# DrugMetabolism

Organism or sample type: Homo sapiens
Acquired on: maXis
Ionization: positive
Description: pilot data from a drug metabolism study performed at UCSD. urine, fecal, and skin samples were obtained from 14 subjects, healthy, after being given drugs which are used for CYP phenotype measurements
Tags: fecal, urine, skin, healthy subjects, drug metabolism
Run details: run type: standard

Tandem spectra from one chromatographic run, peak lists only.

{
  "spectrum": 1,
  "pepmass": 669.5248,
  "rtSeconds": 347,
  "mass": [669.523,507.412,339.234,666.639,508.408,311.291,643.599,509.411,653.489,601.484,267.091,393.308,651.519,652.517,644.566,667.598,667.650,210.991],
  "relInt": [100.0,22.3,20.4,16.8,13.6,11.0,9.6,8.8,7.9,5.5,5.2,5.1,4.9,4.9,4.6,4.6,4.6,4.5]
}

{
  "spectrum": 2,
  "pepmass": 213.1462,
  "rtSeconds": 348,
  "mass": [213.143,195.127,194.145,181.099,129.041,97.101,195.178,157.057,135.954,152.938,133.933,153.124],
  "relInt": [100.0,19.4,15.0,12.4,10.8,10.5,10.2,8.3,6.4,5.4,5.1,5.1]
}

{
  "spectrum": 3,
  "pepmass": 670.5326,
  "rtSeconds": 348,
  "mass": [670.529,507.421,508.420,667.627,339.226,653.533,391.308,311.294,601.494,653.490,509.443,264.829,342.023,651.509,215.026,416.430,451.229,554.087],
  "relInt": [100.0,60.7,13.5,12.6,11.7,11.1,9.1,8.9,8.0,7.1,6.9,6.4,6.4,6.0,5.7,5.7,5.5,5.5]
}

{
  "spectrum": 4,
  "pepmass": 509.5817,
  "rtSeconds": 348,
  "mass": [509.587,266.912,416.772,284.276,238.116,363.790,382.328,461.290,507.398,379.756,405.295,279.157,408.195,427.263,332.971,463.285,118.970,162.097],
  "relInt": [100.0,14.2,12.3,10.5,9.2,8.9,8.9,8.9,8.7,8.1,7.9,6.8,6.8,6.8,6.6,6.6,6.3,6.3]
}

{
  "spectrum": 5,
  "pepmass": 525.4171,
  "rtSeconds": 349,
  "mass": [522.596,523.602,284.347,165.079,167.021,82.938,386.985,188.904,377.285,509.372,311.005,323.140,448.254,342.777,511.407,519.820,450.337,477.838],
  "relInt": [100.0,74.1,11.8,8.3,8.3,8.1,7.8,7.6,7.6,7.4,7.2,7.2,7.2,7.0,7.0,7.0,6.8,6.8]
}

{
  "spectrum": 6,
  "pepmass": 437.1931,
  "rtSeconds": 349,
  "mass": [437.200,299.850,80.945,310.877,393.301,215.067,435.274,267.133,253.895,411.026,351.204,354.926,322.870,400.828,196.994,194.990,282.116,256.208],
  "relInt": [100.0,12.4,12.1,11.3,11.0,10.7,9.9,9.4,9.1,9.1,8.3,8.3,8.0,7.4,7.2,6.9,6.9,4.4]
}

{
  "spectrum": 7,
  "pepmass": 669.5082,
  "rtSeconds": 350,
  "mass": [507.417,311.289,666.644,339.231,312.297,602.494,583.403,205.190,198.070,644.592,651.502,507.943,644.132,80.947,164.077,329.116,551.285,508.424],
  "relInt": [100.0,52.7,44.1,41.4,34.5,28.6,22.7,21.4,20.0,20.0,20.0,18.2,18.2,17.3,16.8,16.8,16.8,16.4]
}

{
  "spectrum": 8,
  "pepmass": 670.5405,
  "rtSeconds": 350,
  "mass": [507.417,339.228,508.416,312.294,667.646,340.223,615.583,491.265,269.126,387.780,584.419,403.322,258.937,668.662,197.016,180.000,400.186,550.607],
  "relInt": [100.0,96.6,84.5,42.3,36.6,33.7,32.0,27.4,21.7,21.1,21.1,20.6,20.0,20.0,19.4,17.7,17.7,17.7]
}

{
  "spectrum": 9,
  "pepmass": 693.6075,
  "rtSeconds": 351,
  "mass": [693.616,675.610,378.271,691.467,678.587,494.391,322.969,690.325,565.776,672.616,676.615,80.953,192.897,446.211,677.591,190.903,234.184,266.847],
  "relInt": [100.0,14.5,6.0,5.8,5.7,5.3,5.2,4.7,4.6,4.6,4.5,4.3,4.3,4.3,4.3,4.0,4.0,4.0]
}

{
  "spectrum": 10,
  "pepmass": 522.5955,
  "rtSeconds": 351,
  "mass": [522.599,439.804,77.006,298.351,95.014,140.073,375.163,419.206,507.419,436.177,218.951,246.000,440.191,251.123,332.297,483.359,461.308,467.339],
  "relInt": [100.0,6.4,5.8,5.8,5.6,5.6,5.6,5.6,5.6,5.3,5.0,5.0,5.0,4.9,4.6,4.6,4.3,4.3]
}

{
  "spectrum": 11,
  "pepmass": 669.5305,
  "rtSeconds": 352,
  "mass": [669.526,311.296,339.229,666.639,667.401,507.414,415.231,667.639,601.482,549.272,179.004,508.401,168.170,219.138,312.302,87.044,311.155,605.169],
  "relInt": [100.0,21.3,20.3,13.4,12.0,10.7,6.6,6.4,5.8,5.0,4.7,4.5,4.4,4.4,4.4,4.1,4.1,4.0]
}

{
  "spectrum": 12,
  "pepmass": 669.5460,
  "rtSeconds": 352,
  "mass": [507.413,666.630,311.295,339.226,568.390,652.530,583.441,198.997,341.229,325.832,651.511,163.000,388.144,483.369,567.398,326.920,300.110,438.984],
  "relInt": [100.0,78.0,62.5,34.7,21.6,20.7,20.2,19.3,18.3,16.9,16.4,16.0,15.5,15.5,15.5,15.0,14.6,14.6]
}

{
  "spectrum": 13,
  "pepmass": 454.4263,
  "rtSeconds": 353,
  "mass": [436.421,454.429,184.135,270.312,271.320,166.124,138.129,437.417,90.978,80.947,408.409,408.807,268.780,168.124,452.523,361.756,393.191,127.141],
  "relInt": [100.0,58.1,42.5,31.1,14.9,13.7,13.0,11.7,10.6,9.7,9.1,7.1,6.7,5.9,5.8,5.3,5.3,5.0]
}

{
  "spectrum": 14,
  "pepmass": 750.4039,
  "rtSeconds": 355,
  "mass": [709.379,711.388,710.379,413.267,487.178,712.382,708.832,713.406,357.801,676.431,216.924,175.959,254.819,317.030,504.869,452.254,417.809,444.737],
  "relInt": [100.0,42.2,33.7,17.2,16.3,14.3,12.6,11.2,9.0,9.0,8.7,8.5,8.3,8.3,8.3,8.0,7.8,7.8]
}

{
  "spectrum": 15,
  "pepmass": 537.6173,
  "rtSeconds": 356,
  "mass": [537.615,282.280,299.312,284.330,311.293,497.243,284.299,352.808,220.870,254.213,274.283,535.499,216.922,471.404,535.119,249.115,353.760,355.061],
  "relInt": [100.0,5.5,5.1,4.4,2.8,2.2,2.2,2.2,2.1,2.0,2.0,2.0,1.8,1.8,1.8,1.7,1.7,1.7]
}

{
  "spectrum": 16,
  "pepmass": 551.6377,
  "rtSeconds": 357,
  "mass": [551.633,298.347,80.947,531.492,181.872,349.279,455.025,477.923,329.081,341.163,433.994,545.313,361.266,372.888,470.822,285.069,452.796,471.289],
  "relInt": [100.0,13.2,3.6,3.1,2.8,2.8,2.7,2.5,2.3,2.3,2.2,2.2,2.0,2.0,2.0,2.0,2.0,2.0]
}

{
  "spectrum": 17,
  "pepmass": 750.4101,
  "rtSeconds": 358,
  "mass": [709.385,711.378,710.382,256.092,644.026,140.069,746.590,413.194,247.954,432.679,414.855,513.725,747.620,454.826,569.932,748.864,657.991,317.023],
  "relInt": [100.0,64.7,36.1,11.9,10.7,10.2,9.9,9.7,9.5,9.2,9.0,9.0,9.0,8.7,8.7,8.7,8.5,8.0]
}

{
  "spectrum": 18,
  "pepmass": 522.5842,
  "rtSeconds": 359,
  "mass": [507.404,306.956,158.980,270.312,512.383,460.807,256.022,328.847,226.955,519.370,82.942,190.900,254.844,434.859,242.820,293.913,318.750,242.855],
  "relInt": [100.0,54.4,47.8,46.7,42.2,38.9,37.8,37.8,36.7,36.7,33.3,33.3,32.2,32.2,31.1,28.9,28.9,27.8]
}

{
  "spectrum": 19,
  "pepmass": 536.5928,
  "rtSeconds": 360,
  "mass": [282.281,299.307,534.595,281.304,80.947,283.280,402.364,307.120,496.933,469.785,436.918,82.944,534.373,196.876,489.769,510.725,520.545,451.787],
  "relInt": [100.0,42.7,33.0,27.8,13.9,11.7,11.4,10.2,10.2,9.4,8.9,8.7,8.7,8.2,8.2,8.2,8.2,7.9]
}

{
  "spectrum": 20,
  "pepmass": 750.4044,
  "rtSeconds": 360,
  "mass": [709.385,711.379,710.372,712.382,254.817,239.169,531.290,162.016,163.000,711.295,579.621,614.699,416.872,672.524,371.896,495.813,244.008,353.171],
  "relInt": [100.0,70.5,50.7,32.6,18.4,16.3,14.6,14.2,13.5,13.2,12.5,11.8,11.5,11.5,11.1,11.1,10.4,10.4]
}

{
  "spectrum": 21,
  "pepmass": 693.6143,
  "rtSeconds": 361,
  "mass": [693.617,675.604,677.602,439.318,441.310,678.599,200.862,341.795,326.739,452.732,446.796,624.478,278.808,279.157,363.796,310.944,193.971,303.113],
  "relInt": [100.0,21.2,8.1,7.8,7.2,6.1,5.0,5.0,4.5,4.5,4.3,4.2,3.9,3.7,3.7,3.5,3.4,3.3]
}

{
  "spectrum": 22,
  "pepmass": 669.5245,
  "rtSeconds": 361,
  "mass": [669.526,507.421,508.418,339.228,667.642,651.507,340.235,312.290,80.951,335.865,666.610,666.662,221.083,255.197,471.736,472.997,411.773,603.477],
  "relInt": [100.0,19.7,15.8,12.2,12.2,11.3,9.1,8.6,7.6,7.6,7.6,7.3,7.1,7.1,6.7,6.7,6.6,6.6]
}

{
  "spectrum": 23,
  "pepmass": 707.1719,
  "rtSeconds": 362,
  "mass": [707.167,644.018,80.950,256.818,691.596,465.982,551.233,592.507,587.555,600.692,450.814,208.887,300.065,363.847,406.745,649.432,660.247,314.905],
  "relInt": [100.0,23.7,17.0,11.5,10.6,10.3,9.8,9.5,8.9,8.7,8.4,8.1,7.8,7.8,7.8,7.8,7.8,7.5]
}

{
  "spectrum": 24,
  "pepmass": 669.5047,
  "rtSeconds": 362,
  "mass": [339.229,666.637,311.295,359.033,507.413,340.227,508.426,667.667,429.092,567.372,583.412,179.006,180.872,449.888,312.297,263.092,314.775,432.296],
  "relInt": [100.0,94.4,73.8,56.4,53.2,44.4,42.9,38.9,38.1,37.3,37.3,36.5,34.1,31.8,31.0,30.2,30.2,30.2]
}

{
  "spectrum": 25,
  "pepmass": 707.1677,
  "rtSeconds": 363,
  "mass": [707.167,373.105,356.073,223.071,430.103,644.003,663.098,430.069,311.157,358.089,580.086,381.308,175.152,238.853,256.822,686.019,184.887,285.012],
  "relInt": [100.0,2.8,2.2,1.6,1.4,1.2,1.1,1.0,1.0,1.0,0.9,0.9,0.9,0.9,0.9,0.9,0.8,0.8]
}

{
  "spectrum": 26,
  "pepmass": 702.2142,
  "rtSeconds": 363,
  "mass": [371.104,355.072,223.063,445.123,372.105,359.032,297.084,356.070,299.058,429.096,225.050,341.017,357.075,373.099,285.014,447.114,644.002,281.053],
  "relInt": [100.0,81.7,54.0,42.9,41.7,31.5,29.1,27.8,25.8,23.4,20.5,19.7,19.7,18.5,16.3,16.3,14.2,14.0]
}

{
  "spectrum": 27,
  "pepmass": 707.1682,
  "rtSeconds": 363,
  "mass": [707.169,373.101,371.102,299.068,447.119,356.072,358.072,374.099,357.068,372.098,429.089,223.064,361.029,432.080,644.000,430.084,446.127,267.995],
  "relInt": [100.0,2.2,2.0,1.6,1.6,1.5,1.4,1.3,1.2,1.1,1.0,0.9,0.9,0.8,0.8,0.8,0.8,0.7]
}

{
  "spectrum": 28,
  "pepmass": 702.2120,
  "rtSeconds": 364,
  "mass": [355.073,223.065,371.105,356.070,429.087,445.121,372.103,297.083,281.051,357.066,359.025,299.061,446.117,341.022,431.088,430.089,285.008,300.058],
  "relInt": [100.0,62.3,56.7,51.3,44.3,39.3,39.2,37.9,32.4,30.0,27.5,22.6,22.5,20.9,19.8,19.5,19.0,17.6]
}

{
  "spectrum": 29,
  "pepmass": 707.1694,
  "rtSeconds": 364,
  "mass": [707.169,644.016,372.098,356.072,371.097,431.088,297.075,357.070,375.106,300.069,379.310,225.065,429.092,361.871,303.049,447.116,187.997,671.571],
  "relInt": [100.0,2.1,2.1,1.7,1.5,1.3,1.3,1.2,1.2,1.1,1.0,1.0,0.9,0.9,0.9,0.8,0.8,0.8]
}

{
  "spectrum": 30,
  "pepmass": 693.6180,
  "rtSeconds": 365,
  "mass": [693.614,676.600,675.609,559.524,665.060,508.691,691.525,129.988,520.818,416.753,353.904,473.381,563.715,565.356,690.631,365.058,213.053,276.287],
  "relInt": [100.0,9.9,9.6,5.9,5.3,4.6,4.6,4.5,4.5,4.1,3.8,3.8,3.8,3.8,3.8,3.4,3.3,3.3]
}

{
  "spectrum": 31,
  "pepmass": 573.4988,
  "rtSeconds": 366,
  "mass": [573.497,571.471,214.135,571.584,170.036,349.210,299.971,513.367,101.070,166.092,472.166,240.887,254.831,386.837,497.837,165.053,291.245,378.812],
  "relInt": [100.0,16.4,15.6,14.5,13.1,12.5,10.9,10.9,9.7,9.5,9.5,8.6,8.6,8.4,8.1,7.8,7.8,7.8]
}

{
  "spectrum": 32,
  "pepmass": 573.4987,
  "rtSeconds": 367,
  "mass": [573.497,571.602,487.020,175.045,332.896,387.082,216.912,512.958,570.373,196.992,236.980,485.812,570.333,363.857,458.805,208.894,517.362,165.926],
  "relInt": [100.0,13.6,12.7,12.4,12.1,12.1,11.8,10.6,10.0,9.7,9.4,9.1,8.5,8.2,8.2,7.9,7.9,7.6]
}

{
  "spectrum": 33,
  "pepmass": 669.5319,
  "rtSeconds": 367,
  "mass": [669.525,507.421,666.633,311.295,666.581,330.985,251.926,356.070,667.559,358.318,667.658,189.106,314.805,227.134,508.412,125.096,136.046,429.099],
  "relInt": [100.0,22.7,13.6,12.0,10.1,5.7,5.5,5.5,5.5,5.4,5.4,5.2,5.2,4.9,4.8,4.7,4.7,4.7]
}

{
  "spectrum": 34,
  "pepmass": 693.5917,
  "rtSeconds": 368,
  "mass": [675.599,691.413,549.493,311.290,677.565,207.139,190.908,676.597,408.228,262.867,190.980,313.061,543.763,96.885,356.917,691.579,381.300,454.299],
  "relInt": [100.0,91.7,86.7,85.0,83.3,68.3,66.7,60.0,58.3,56.7,55.0,55.0,53.3,50.0,50.0,50.0,48.3,48.3]
}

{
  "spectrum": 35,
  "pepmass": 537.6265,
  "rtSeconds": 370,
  "mass": [537.619,282.280,299.307,281.297,283.283,300.309,534.592,489.805,284.286,284.326,519.524,251.276,413.782,280.302,506.861,535.593,301.316,208.889],
  "relInt": [100.0,75.3,48.8,22.7,18.5,9.6,4.6,3.5,2.6,2.5,1.7,1.7,1.6,1.6,1.5,1.5,1.4,1.3]
}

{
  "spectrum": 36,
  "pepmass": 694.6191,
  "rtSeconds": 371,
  "mass": [694.614,675.605,678.607,676.609,365.172,300.806,371.822,691.487,526.914,311.276,340.881,237.114,276.851,679.588,80.949,306.826,615.490,575.359],
  "relInt": [100.0,43.3,25.1,19.1,16.0,12.2,11.9,11.9,11.6,11.0,11.0,10.7,10.0,10.0,9.7,9.4,9.4,9.1]
}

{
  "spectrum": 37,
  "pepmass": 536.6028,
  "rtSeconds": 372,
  "mass": [282.279,299.310,281.300,284.330,283.284,534.612,254.824,371.160,196.866,285.339,253.262,363.788,534.702,412.030,300.289,318.792,107.967,409.967],
  "relInt": [100.0,35.2,24.4,12.0,9.6,9.2,8.3,7.5,6.9,6.7,6.4,5.6,5.3,4.7,4.6,4.6,4.5,4.4]
}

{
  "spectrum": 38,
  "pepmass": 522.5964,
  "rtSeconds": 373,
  "mass": [522.596,475.845,272.978,229.194,380.242,83.022,268.779,271.921,303.125,281.294,339.125,467.192,180.880,220.970,190.899,200.006,224.035,299.207],
  "relInt": [100.0,7.6,6.7,6.0,6.0,5.7,5.3,5.3,5.1,4.7,4.7,4.7,4.4,4.4,4.3,4.0,3.9,3.9]
}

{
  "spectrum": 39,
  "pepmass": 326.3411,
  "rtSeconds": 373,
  "mass": [326.341,158.963,279.908,198.220,247.242,245.888,307.279,124.085,260.081,161.935,213.095,286.807,180.876,243.887,261.897,287.186,234.903,270.967],
  "relInt": [100.0,14.7,14.5,11.4,10.6,9.6,8.8,8.5,8.3,8.0,8.0,7.5,7.0,6.5,6.2,5.2,4.1,4.1]
}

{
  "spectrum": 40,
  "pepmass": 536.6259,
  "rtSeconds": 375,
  "mass": [282.279,299.309,534.599,281.297,300.316,254.250,533.380,471.791,283.283,363.795,453.784,397.090,489.799,433.206,301.308,399.044,200.861,231.187],
  "relInt": [100.0,49.5,17.0,14.5,12.5,12.2,12.2,11.8,11.3,10.7,9.5,8.3,8.2,7.7,7.5,6.8,6.3,6.3]
}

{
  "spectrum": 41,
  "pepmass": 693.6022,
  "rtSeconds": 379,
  "mass": [676.609,675.617,690.609,691.516,412.115,575.357,648.449,663.445,366.857,373.167,258.818,508.571,439.327,691.585,412.916,446.150,646.837,230.068],
  "relInt": [100.0,61.5,55.1,50.0,48.7,48.7,48.7,48.7,47.5,47.5,46.2,46.2,44.9,43.6,42.3,42.3,42.3,41.0]
}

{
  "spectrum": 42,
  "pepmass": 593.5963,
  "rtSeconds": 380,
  "mass": [310.311,327.335,309.330,311.324,256.823,328.342,190.876,109.100,330.339,208.902,298.353,219.902,447.179,162.999,282.285,450.814,404.739,254.803],
  "relInt": [100.0,81.9,58.5,20.3,19.2,15.0,12.7,11.6,11.0,10.2,10.2,9.6,9.6,9.3,9.3,9.3,9.0,8.8]
}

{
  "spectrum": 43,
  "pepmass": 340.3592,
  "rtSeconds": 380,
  "mass": [340.361,338.347,156.140,321.337,227.218,259.174,198.873,304.305,123.114,80.949,183.967,125.129,164.152,97.098,181.156,184.891,244.856,137.056],
  "relInt": [100.0,29.2,9.6,9.6,9.4,9.1,8.3,8.0,7.8,6.9,6.9,6.7,6.7,6.0,6.0,5.6,5.4,5.1]
}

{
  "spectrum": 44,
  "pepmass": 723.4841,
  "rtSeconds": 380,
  "mass": [685.439,686.444,663.454,664.455,551.339,495.262,496.264,607.397,608.393,535.291,552.332,397.727,251.199,665.456,198.865,140.907,226.830,618.400],
  "relInt": [100.0,33.1,28.6,15.6,15.1,11.3,9.1,9.0,8.4,7.4,7.2,4.4,4.3,4.3,4.1,3.9,3.9,3.9]
}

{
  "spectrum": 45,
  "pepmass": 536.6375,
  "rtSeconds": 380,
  "mass": [282.280,299.304,534.596,284.327,489.811,281.296,185.905,327.342,363.796,300.062,390.917,254.813,310.315,281.131,223.066,371.099,465.781,198.867],
  "relInt": [100.0,37.5,30.0,25.6,22.3,19.0,13.5,12.1,12.1,11.6,11.0,10.7,10.5,10.2,9.9,9.9,9.4,9.1]
}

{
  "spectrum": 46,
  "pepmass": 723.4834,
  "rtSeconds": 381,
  "mass": [685.433,663.449,686.450,551.325,607.392,495.268,552.346,664.457,608.391,439.203,162.907,665.455,470.364,497.399,225.884,609.401,703.210,450.916],
  "relInt": [100.0,32.5,25.6,24.2,14.7,13.1,10.3,10.3,7.5,6.1,3.7,3.7,3.4,3.4,3.1,2.8,2.8,2.6]
}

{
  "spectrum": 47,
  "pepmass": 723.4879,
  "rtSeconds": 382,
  "mass": [685.436,686.439,663.451,607.393,664.462,551.327,687.444,439.201,608.391,552.340,495.263,685.360,440.203,496.269,665.446,685.253,551.911,364.790],
  "relInt": [100.0,36.5,34.0,19.2,11.3,8.8,7.0,5.7,5.3,4.1,4.0,2.9,2.5,2.4,2.4,2.1,1.9,1.8]
}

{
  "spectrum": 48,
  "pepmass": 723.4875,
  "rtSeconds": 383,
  "mass": [685.436,686.438,663.453,495.267,607.395,664.456,552.325,551.327,687.439,665.465,439.202,553.331,496.271,608.390,383.144,664.359,221.275,327.076],
  "relInt": [100.0,29.7,19.0,15.8,14.2,13.0,8.8,8.5,4.2,4.0,3.3,3.1,2.8,2.6,2.1,1.8,1.6,1.6]
}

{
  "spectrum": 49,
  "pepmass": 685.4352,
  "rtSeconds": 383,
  "mass": [685.437,196.865],
  "relInt": [100.0,0.7]
}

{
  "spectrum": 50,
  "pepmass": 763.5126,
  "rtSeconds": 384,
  "mass": [101.070,177.017,761.526,592.259,761.588,759.596,314.864,107.968,503.272,546.051,583.657,702.747,718.775,390.112,198.864,388.824,621.404,761.447],
  "relInt": [100.0,12.5,9.8,9.6,8.8,8.0,7.8,7.6,7.6,7.6,7.6,7.4,6.8,6.6,5.9,5.9,5.9,5.7]
}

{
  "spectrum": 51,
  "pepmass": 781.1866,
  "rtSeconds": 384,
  "mass": [781.186,355.068,356.072,357.069,372.110,116.112,429.092,200.119,445.681,391.332,371.121,722.000,268.002,373.107,607.387,550.954,380.174,447.996],
  "relInt": [100.0,13.2,9.1,7.6,6.6,5.9,5.8,5.7,5.6,5.1,4.9,4.7,4.6,4.6,4.6,4.4,4.3,4.3]
}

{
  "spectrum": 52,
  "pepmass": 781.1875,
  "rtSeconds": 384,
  "mass": [781.191,372.105,371.099,223.062,445.126,373.105,356.071,357.077,299.064,429.090,147.063,224.066,297.082,355.079,227.039,301.067,341.018,448.114],
  "relInt": [100.0,10.7,6.7,6.6,5.9,5.7,5.4,5.1,3.2,3.2,3.1,3.1,3.0,3.0,3.0,2.4,2.4,2.4]
}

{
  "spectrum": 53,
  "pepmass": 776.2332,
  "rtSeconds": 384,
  "mass": [371.105,355.072,299.061,281.052,223.065,285.014,373.106,445.127,297.085,267.001,207.033,430.094,503.110,372.105,359.036,431.093,356.074,429.092],
  "relInt": [100.0,78.5,67.7,60.6,57.2,52.2,50.5,49.5,42.7,36.0,35.7,34.4,34.4,31.0,29.0,28.6,28.3,27.3]
}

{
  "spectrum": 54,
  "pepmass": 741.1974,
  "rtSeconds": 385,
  "mass": [299.062,281.052,300.063,685.439,359.034,415.034,430.089,221.085,355.071,503.102,429.088,344.977,417.044,80.947,738.643,341.012,360.027,504.100],
  "relInt": [100.0,72.5,57.0,54.3,50.7,43.3,37.6,36.9,35.6,31.2,30.9,26.9,21.5,21.1,20.8,19.5,18.1,17.4]
}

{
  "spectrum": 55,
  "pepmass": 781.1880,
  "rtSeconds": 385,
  "mass": [781.188,371.104,373.099,372.102,356.071,429.086,301.064,357.067,445.123,448.122,297.081,355.069,299.072,223.065,285.013,300.064,447.116,431.094],
  "relInt": [100.0,5.8,5.7,4.2,2.5,2.5,2.5,2.5,2.2,2.1,2.0,1.9,1.8,1.8,1.7,1.7,1.6,1.5]
}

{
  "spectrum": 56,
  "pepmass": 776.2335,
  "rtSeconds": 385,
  "mass": [371.103,355.070,445.124,429.087,503.107,223.066,356.073,357.066,372.101,281.053,373.102,299.065,297.083,359.026,341.020,446.120,167.055,224.063],
  "relInt": [100.0,90.7,40.5,37.2,32.3,29.1,28.5,27.9,22.6,21.6,19.1,17.1,16.4,16.4,14.0,12.8,12.7,11.6]
}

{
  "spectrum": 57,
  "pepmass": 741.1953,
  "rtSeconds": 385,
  "mass": [299.065,281.051,503.111,685.441,282.055,429.092,300.063,415.033,239.095,417.044,221.082,344.979,301.062,355.062,225.041,223.068,341.017,247.932],
  "relInt": [100.0,56.2,46.6,44.7,29.8,27.8,25.0,25.0,22.7,20.2,19.3,18.8,17.7,17.2,17.0,16.7,16.1,13.5]
}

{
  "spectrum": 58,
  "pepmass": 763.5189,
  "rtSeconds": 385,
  "mass": [101.071,102.075,534.437,605.975,100.110,197.009,123.083,534.838,277.095,552.768,158.983,303.809,586.195,495.248,743.888,378.124,663.435,297.085],
  "relInt": [100.0,31.8,16.0,13.4,12.8,12.8,12.2,12.2,11.6,11.6,11.3,11.3,11.0,10.7,10.7,10.4,10.4,10.1]
}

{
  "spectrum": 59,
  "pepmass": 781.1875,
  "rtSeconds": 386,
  "mass": [781.188,374.094,371.105,445.121,447.126,355.077,357.067,356.069,360.035,299.058,359.025,223.060,358.072,124.087,207.029,372.106,656.497,431.081],
  "relInt": [100.0,5.2,4.5,3.5,3.2,3.2,3.1,3.0,3.0,2.5,2.5,2.4,2.4,2.3,2.2,2.1,2.1,2.0]
}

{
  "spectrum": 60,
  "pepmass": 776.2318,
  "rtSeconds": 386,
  "mass": [371.103,355.067,223.066,445.122,429.088,225.048,357.071,372.105,503.116,285.008,297.077,281.053,373.103,356.054,300.062,256.816,301.061,224.070],
  "relInt": [100.0,63.6,53.3,48.4,41.0,40.7,32.1,28.4,26.6,25.8,23.5,22.9,20.3,20.1,19.5,18.6,18.3,17.8]
}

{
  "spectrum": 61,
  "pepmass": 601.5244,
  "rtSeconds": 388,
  "mass": [601.531,598.629,302.841,132.987,555.186,558.624,228.997,366.133,516.766,382.993,516.275,582.419,175.068,417.254,422.711,179.001,427.748,545.226],
  "relInt": [100.0,16.2,12.1,10.6,10.0,10.0,9.4,9.1,9.1,8.8,8.8,8.5,8.2,7.9,7.9,7.6,7.6,7.6]
}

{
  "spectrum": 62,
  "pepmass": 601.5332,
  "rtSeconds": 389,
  "mass": [601.526,198.862,324.813,371.161,90.978,485.352,478.673,270.083,233.104,360.855,459.332,598.188,375.995,477.771,511.933,359.079,83.019,194.997],
  "relInt": [100.0,15.5,12.2,11.2,10.4,9.9,9.6,9.4,8.9,8.9,8.6,8.4,8.1,8.1,8.1,7.9,7.6,7.6]
}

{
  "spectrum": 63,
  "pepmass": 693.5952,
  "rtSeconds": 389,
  "mass": [676.613,439.319,675.593,215.131,254.823,502.895,557.024,318.774,673.921,298.787,533.709,691.460,441.323,677.624,401.702,639.355,646.960,192.063],
  "relInt": [100.0,85.9,83.7,55.4,48.9,39.1,39.1,37.0,37.0,35.9,35.9,34.8,33.7,33.7,32.6,32.6,31.5,29.4]
}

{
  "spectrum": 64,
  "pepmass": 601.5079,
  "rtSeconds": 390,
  "mass": [191.992,557.494,493.233,283.284,547.638,217.079,365.190,230.046,261.866,272.039,310.923,348.075,165.982,184.893,541.251,293.022,352.800,462.338],
  "relInt": [100.0,97.2,94.4,91.7,91.7,88.9,88.9,86.1,86.1,83.3,83.3,83.3,77.8,75.0,75.0,72.2,72.2,72.2]
}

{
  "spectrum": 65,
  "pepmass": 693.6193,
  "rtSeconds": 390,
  "mass": [693.614,675.598,677.601,676.601,448.318,631.969,175.035,336.322,592.555,634.943,321.186,421.215,439.315,614.827,480.255,679.384,378.826,410.915],
  "relInt": [100.0,18.8,6.2,5.9,5.5,4.7,4.5,4.5,4.5,4.5,4.4,4.4,4.4,4.4,4.3,4.3,4.1,4.1]
}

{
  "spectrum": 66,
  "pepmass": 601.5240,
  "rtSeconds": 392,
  "mass": [601.527,80.949,599.476,599.506,187.036,169.165,429.219,441.711,459.204,267.875,439.836,503.403,235.037,447.011,516.937,535.271,410.990,599.547],
  "relInt": [100.0,22.4,16.3,14.0,11.1,10.8,9.7,9.7,9.5,9.2,9.2,9.2,8.9,8.7,8.7,8.7,8.4,8.4]
}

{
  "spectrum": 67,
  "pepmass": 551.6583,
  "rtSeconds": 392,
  "mass": [298.354,377.817,382.981,437.198,548.623,216.097,296.327,349.234,489.891,542.781,469.314,281.285,440.248,261.226,282.281,363.807,367.326,273.263],
  "relInt": [100.0,71.4,62.9,58.6,54.3,52.9,52.9,52.9,52.9,52.9,51.4,48.6,48.6,47.2,45.7,45.7,44.3,41.4]
}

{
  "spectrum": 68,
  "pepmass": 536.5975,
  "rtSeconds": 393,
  "mass": [282.280,299.306,284.329,281.294,534.597,285.336,490.800,489.807,534.371,332.218,441.657,166.976,283.275,362.983,239.927,289.782,311.131,316.781],
  "relInt": [100.0,96.1,76.0,75.3,46.7,38.3,38.3,37.7,34.4,33.8,32.5,31.8,29.2,25.3,23.4,22.1,22.1,22.1]
}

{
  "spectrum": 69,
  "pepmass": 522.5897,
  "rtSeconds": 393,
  "mass": [442.804,158.967,156.999,141.094,198.859,506.270,254.826,231.017,520.580,249.177,354.823,136.045,276.052,349.205,463.191,487.103,370.808,422.401],
  "relInt": [100.0,65.8,62.2,52.4,43.9,43.9,41.5,40.2,40.2,39.0,39.0,34.1,34.1,34.1,34.1,34.1,31.7,30.5]
}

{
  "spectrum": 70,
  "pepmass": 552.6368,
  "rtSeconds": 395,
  "mass": [550.629,552.636,438.216,268.230,530.962,140.072,107.967,151.154,298.364,549.219,239.892,317.135,358.966,524.856,309.173,299.313,223.096,371.156],
  "relInt": [100.0,12.8,1.6,1.5,1.5,1.4,1.4,1.4,1.4,1.3,1.3,1.3,1.2,1.2,1.1,1.1,1.1,1.1]
}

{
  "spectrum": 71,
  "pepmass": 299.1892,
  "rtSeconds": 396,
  "mass": [299.187,162.960,132.033,261.064,240.959,82.946,286.149,107.965,236.978,147.047,214.012,184.892,254.979,283.175],
  "relInt": [100.0,12.4,12.1,11.8,9.8,8.7,8.4,8.1,7.8,6.9,6.9,6.4,5.8,5.5]
}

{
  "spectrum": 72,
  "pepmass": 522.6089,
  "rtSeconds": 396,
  "mass": [347.885,519.325,485.151,190.906,208.890,294.137,162.906,165.929,177.013,264.908,217.207,289.105,439.393,520.329,300.068,429.992,478.882,80.935],
  "relInt": [100.0,80.7,75.5,66.7,64.9,61.4,59.6,59.6,56.1,56.1,54.4,52.7,52.7,52.7,45.6,45.6,45.6,43.9]
}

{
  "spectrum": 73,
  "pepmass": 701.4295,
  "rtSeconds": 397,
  "mass": [701.428,699.547,699.469,627.516,350.187,411.837,579.123,371.837,360.339,616.996,514.928,644.328,308.964,620.725,366.818,376.736,636.102,645.036],
  "relInt": [100.0,17.2,15.6,12.9,12.0,11.7,11.0,10.7,10.1,9.5,9.2,9.2,8.9,8.9,8.3,8.3,8.3,8.3]
}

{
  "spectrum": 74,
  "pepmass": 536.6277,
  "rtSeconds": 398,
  "mass": [299.306,282.280,281.296,284.330,534.587,198.866,489.815,363.790,311.998,261.915,487.841,382.816,490.819,106.950,80.947,534.532,476.303,206.888],
  "relInt": [100.0,74.2,43.7,39.0,34.7,32.6,26.3,24.7,22.6,21.6,21.1,19.5,19.5,18.9,18.4,18.4,17.9,17.4]
}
